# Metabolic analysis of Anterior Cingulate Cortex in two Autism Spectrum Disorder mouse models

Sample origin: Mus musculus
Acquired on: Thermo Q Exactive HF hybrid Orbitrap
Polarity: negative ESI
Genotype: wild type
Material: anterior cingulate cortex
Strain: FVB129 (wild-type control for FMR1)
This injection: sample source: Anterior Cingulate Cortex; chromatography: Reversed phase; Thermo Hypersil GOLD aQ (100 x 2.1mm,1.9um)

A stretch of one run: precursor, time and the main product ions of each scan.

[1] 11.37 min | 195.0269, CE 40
59.014 [372]
131.014 [427]
132.014 [267]
149.136 [341]
172.956 [285]
175.022 [309]
176.895 [1000]
177.017 [448]

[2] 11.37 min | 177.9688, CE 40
51.890 [50]
59.014 [1000]
61.690 [63]
82.126 [57]
91.921 [46]
91.931 [60]
103.192 [59]

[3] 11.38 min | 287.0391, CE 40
52.644 [213]
63.511 [224]
67.764 [209]
95.021 [212]
142.925 [396]
162.473 [230]
287.039 [1000]

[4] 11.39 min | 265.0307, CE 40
65.893 [63]
131.014 [209]
133.010 [1000]
142.926 [144]
172.968 [68]
220.905 [99]
221.025 [268]
265.031 [234]

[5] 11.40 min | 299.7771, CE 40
63.864 [81]
80.329 [85]
198.190 [88]
199.852 [1000]
299.777 [503]

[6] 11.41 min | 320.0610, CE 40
65.403 [906]
66.884 [946]
79.193 [959]
83.955 [945]
95.434 [937]
144.936 [1000]

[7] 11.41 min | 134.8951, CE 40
99.926 [48]
134.895 [1000]

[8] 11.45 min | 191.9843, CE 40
59.014 [1000]
96.068 [58]
107.926 [61]
149.940 [45]

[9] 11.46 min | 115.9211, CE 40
99.926 [401]
100.926 [12]
115.921 [1000]

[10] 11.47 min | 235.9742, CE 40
59.014 [1000]
191.985 [77]
208.951 [30]
235.974 [47]

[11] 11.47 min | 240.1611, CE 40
59.014 [738]
96.009 [302]
97.017 [622]
114.065 [221]
117.929 [288]
140.931 [350]
222.150 [503]
225.834 [221]
240.160 [1000]

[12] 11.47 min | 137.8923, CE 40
92.863 [97]
94.004 [111]
137.892 [1000]

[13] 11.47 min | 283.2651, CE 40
283.170 [6]
283.265 [1000]
283.339 [12]

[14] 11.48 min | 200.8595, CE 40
59.014 [30]
99.926 [1000]
100.926 [38]
200.860 [670]

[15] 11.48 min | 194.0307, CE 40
59.014 [1000]
101.139 [544]
130.017 [732]
176.896 [571]

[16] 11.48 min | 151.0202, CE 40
102.051 [80]
118.900 [139]
131.014 [1000]
132.013 [247]
136.017 [379]
149.099 [66]
151.021 [80]

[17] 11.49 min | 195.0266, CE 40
60.057 [350]
131.015 [1000]
132.013 [965]
132.939 [368]
175.021 [552]
176.895 [668]

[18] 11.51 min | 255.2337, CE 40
255.165 [9]
255.234 [1000]
255.284 [8]
255.297 [6]
255.322 [7]

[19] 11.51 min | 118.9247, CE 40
99.926 [19]
101.924 [45]
101.931 [7]
118.925 [1000]

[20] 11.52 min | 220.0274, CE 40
63.032 [19]
87.006 [34]
88.006 [34]
89.002 [74]
117.929 [51]
118.926 [44]
118.999 [19]
119.924 [29]
142.926 [20]
143.925 [86]
202.017 [37]
202.851 [30]
220.027 [1000]

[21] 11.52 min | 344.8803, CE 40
129.872 [90]
142.925 [1000]
262.716 [86]
344.880 [164]

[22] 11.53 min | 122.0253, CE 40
66.035 [402]
94.030 [1000]
122.025 [883]

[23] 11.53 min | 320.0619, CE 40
97.245 [867]
259.880 [1000]

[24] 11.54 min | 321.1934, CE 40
76.970 [422]
101.138 [110]
142.925 [147]
172.951 [122]
303.183 [430]
321.193 [1000]

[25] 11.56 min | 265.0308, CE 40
131.014 [213]
133.010 [1000]
142.926 [178]
221.024 [196]
265.034 [265]

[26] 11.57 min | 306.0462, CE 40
61.922 [104]
66.084 [131]
130.018 [137]
131.014 [202]
174.025 [757]
175.021 [758]
208.235 [126]
288.036 [1000]
299.763 [150]
306.046 [295]

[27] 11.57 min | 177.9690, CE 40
59.014 [1000]
120.893 [48]
135.847 [45]
149.119 [60]

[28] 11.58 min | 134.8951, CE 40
99.926 [55]
117.919 [7]
134.895 [1000]

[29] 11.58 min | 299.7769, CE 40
199.852 [1000]
216.026 [76]
277.772 [87]
299.778 [417]

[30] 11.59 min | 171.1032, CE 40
127.113 [85]
171.103 [1000]

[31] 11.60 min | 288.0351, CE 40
54.260 [154]
114.176 [176]
114.704 [164]
119.801 [162]
202.565 [165]
288.035 [1000]

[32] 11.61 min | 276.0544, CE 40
98.121 [132]
130.018 [1000]
131.014 [978]
142.926 [190]
143.926 [148]
144.033 [314]
145.030 [353]
232.048 [374]
258.046 [141]
264.221 [130]
276.055 [495]

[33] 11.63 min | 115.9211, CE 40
99.926 [404]
100.926 [14]
115.921 [1000]

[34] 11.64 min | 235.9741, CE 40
59.014 [1000]
191.985 [75]
208.951 [26]
235.974 [49]

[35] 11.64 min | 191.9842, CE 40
51.000 [46]
59.014 [1000]
63.050 [51]
85.867 [51]
101.138 [47]
155.987 [51]

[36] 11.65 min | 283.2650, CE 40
283.189 [17]
283.205 [7]
283.265 [1000]

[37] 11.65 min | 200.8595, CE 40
59.014 [31]
99.926 [1000]
100.926 [39]
200.860 [700]

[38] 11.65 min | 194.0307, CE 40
59.014 [1000]
81.799 [498]
95.202 [399]
117.496 [421]
130.018 [622]
149.127 [531]

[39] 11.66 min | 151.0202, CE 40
118.900 [152]
129.901 [85]
131.014 [1000]
132.013 [235]
136.016 [363]

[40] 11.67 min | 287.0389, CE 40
80.966 [310]
142.925 [542]
167.130 [270]
287.040 [1000]

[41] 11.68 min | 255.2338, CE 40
255.170 [11]
255.234 [1000]
255.302 [7]
255.309 [8]

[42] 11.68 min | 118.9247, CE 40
99.926 [24]
101.925 [42]
101.931 [8]
118.925 [1000]

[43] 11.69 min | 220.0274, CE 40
82.914 [20]
88.006 [50]
89.002 [89]
117.929 [37]
118.926 [40]
124.905 [22]
142.925 [29]
143.926 [47]
175.953 [25]
176.021 [21]
177.835 [22]
202.016 [23]
202.852 [26]
220.027 [1000]

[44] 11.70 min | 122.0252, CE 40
66.035 [514]
94.030 [1000]
122.025 [970]

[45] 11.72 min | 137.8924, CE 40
55.090 [105]
67.294 [95]
71.220 [99]
76.704 [98]
102.195 [101]
137.892 [1000]

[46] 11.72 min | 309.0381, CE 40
142.925 [670]
177.017 [1000]
223.878 [589]
264.911 [567]
291.025 [480]

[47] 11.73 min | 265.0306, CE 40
59.964 [65]
131.014 [184]
133.010 [1000]
142.925 [157]
189.019 [62]
221.025 [227]
265.031 [285]

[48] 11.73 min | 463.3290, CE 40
83.024 [154]
85.030 [488]
210.023 [183]
463.329 [1000]

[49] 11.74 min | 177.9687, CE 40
59.014 [1000]
62.175 [65]
67.639 [62]
80.942 [60]
114.165 [65]
136.174 [55]

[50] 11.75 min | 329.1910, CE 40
69.960 [396]
141.929 [536]
142.925 [1000]
208.183 [399]
208.206 [409]
224.276 [408]

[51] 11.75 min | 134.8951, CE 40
99.926 [59]
134.895 [1000]

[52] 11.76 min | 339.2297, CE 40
70.099 [157]
89.971 [163]
232.260 [145]
339.231 [1000]

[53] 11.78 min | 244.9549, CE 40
142.925 [1000]
143.925 [74]
244.955 [475]

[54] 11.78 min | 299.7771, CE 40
90.207 [85]
105.539 [79]
164.256 [84]
199.852 [1000]
254.488 [97]
299.776 [519]

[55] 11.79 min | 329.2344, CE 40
141.930 [274]
142.925 [601]
173.977 [205]
194.933 [220]
214.931 [250]
269.757 [222]
302.300 [317]
329.232 [1000]

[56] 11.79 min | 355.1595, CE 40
52.012 [163]
53.914 [145]
183.014 [410]
270.053 [174]
355.160 [1000]

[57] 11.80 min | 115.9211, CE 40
99.926 [395]
100.926 [13]
115.921 [1000]

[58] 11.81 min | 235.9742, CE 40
59.014 [1000]
191.985 [83]
208.951 [27]
235.974 [52]

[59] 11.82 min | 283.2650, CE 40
70.815 [10]
283.265 [1000]

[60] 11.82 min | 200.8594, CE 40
59.014 [30]
99.926 [1000]
100.926 [32]
200.860 [661]

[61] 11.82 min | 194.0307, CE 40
59.014 [1000]
98.923 [631]
101.133 [653]
176.020 [831]
176.896 [974]

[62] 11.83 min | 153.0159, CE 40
101.136 [64]
104.140 [58]
133.010 [1000]
149.121 [53]
153.017 [162]

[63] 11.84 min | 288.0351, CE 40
68.435 [130]
72.776 [154]
76.636 [135]
90.303 [164]
141.706 [132]
142.925 [211]
169.081 [150]
216.740 [147]
288.036 [1000]

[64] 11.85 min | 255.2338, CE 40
255.168 [13]
255.234 [1000]
255.318 [6]

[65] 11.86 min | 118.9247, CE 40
99.926 [25]
101.924 [51]
118.925 [1000]

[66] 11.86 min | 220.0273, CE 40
80.985 [20]
81.883 [17]
88.006 [63]
89.002 [84]
100.995 [17]
117.929 [31]
118.926 [32]
143.925 [61]
202.017 [25]
202.852 [39]
220.027 [1000]

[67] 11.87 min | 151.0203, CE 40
118.900 [81]
131.014 [1000]
132.013 [253]
136.017 [246]

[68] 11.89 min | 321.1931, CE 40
76.970 [446]
94.981 [116]
118.123 [59]
142.926 [118]
150.989 [84]
277.096 [61]
287.150 [80]
302.287 [95]
303.182 [399]
305.164 [73]
321.193 [1000]

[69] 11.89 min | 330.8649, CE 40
101.136 [126]
142.925 [1000]
143.926 [160]
330.865 [239]

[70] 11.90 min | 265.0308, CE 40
88.086 [55]
131.014 [234]
132.014 [69]
133.009 [1000]
142.925 [116]
220.903 [69]
221.025 [238]
247.021 [119]
265.032 [243]

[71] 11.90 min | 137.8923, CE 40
59.462 [112]
65.347 [115]
110.240 [132]
137.892 [1000]

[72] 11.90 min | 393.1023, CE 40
52.018 [73]
99.926 [1000]
115.921 [102]
116.929 [281]
171.948 [131]
302.298 [126]
352.946 [84]
393.102 [560]

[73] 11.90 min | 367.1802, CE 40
96.961 [841]
101.019 [160]
103.100 [143]
367.181 [1000]

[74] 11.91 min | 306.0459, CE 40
64.074 [88]
92.975 [81]
130.017 [241]
131.014 [228]
144.135 [104]
172.962 [89]
174.025 [824]
175.021 [800]
262.039 [139]
288.036 [1000]
306.046 [321]

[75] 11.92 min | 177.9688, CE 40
59.014 [1000]
73.076 [70]
73.970 [61]
121.898 [65]
129.914 [68]

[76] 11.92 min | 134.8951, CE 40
99.926 [57]
134.895 [1000]

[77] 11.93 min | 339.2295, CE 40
51.094 [204]
58.266 [260]
90.602 [225]
94.673 [261]
96.821 [264]
209.949 [275]
222.894 [250]
339.228 [1000]

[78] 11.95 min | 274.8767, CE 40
101.140 [95]
129.022 [121]
130.018 [514]
131.014 [131]
142.925 [1000]
144.034 [148]
231.049 [122]
242.850 [393]
255.902 [75]
260.862 [511]

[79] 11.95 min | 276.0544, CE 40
72.106 [127]
119.894 [130]
130.018 [986]
131.014 [1000]
142.926 [305]
144.033 [495]
145.030 [461]
202.965 [127]
208.826 [212]
232.047 [228]
243.851 [179]
261.862 [178]
276.055 [420]

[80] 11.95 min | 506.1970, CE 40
53.223 [879]
61.442 [1000]
80.872 [873]
95.496 [903]
143.268 [800]
191.711 [942]
467.228 [990]

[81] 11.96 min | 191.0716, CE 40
59.014 [1000]
90.934 [109]
106.929 [137]
107.927 [131]
148.939 [362]

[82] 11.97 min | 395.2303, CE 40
59.014 [1000]
76.088 [549]
190.948 [602]
198.112 [756]
302.292 [814]

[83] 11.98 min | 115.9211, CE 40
99.926 [398]
100.926 [10]
115.921 [1000]

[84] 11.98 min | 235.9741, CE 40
59.014 [1000]
191.984 [79]
208.951 [26]
235.974 [46]

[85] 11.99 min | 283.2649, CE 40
70.815 [11]
283.265 [1000]

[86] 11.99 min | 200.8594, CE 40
59.014 [27]
99.926 [1000]
100.926 [39]
200.860 [671]

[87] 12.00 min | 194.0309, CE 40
56.089 [367]
59.014 [1000]
66.103 [366]
69.139 [424]
86.230 [343]
184.589 [347]

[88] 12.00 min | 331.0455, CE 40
54.259 [125]
62.697 [124]
65.361 [131]
67.615 [131]
79.665 [132]
124.249 [125]
142.925 [1000]

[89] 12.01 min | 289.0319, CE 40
73.066 [166]
75.014 [167]
142.925 [322]
289.034 [1000]

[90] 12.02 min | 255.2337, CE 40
255.167 [14]
255.234 [1000]
255.319 [6]

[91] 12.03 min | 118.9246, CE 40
99.926 [21]
101.924 [40]
101.931 [8]
102.931 [7]
118.925 [1000]
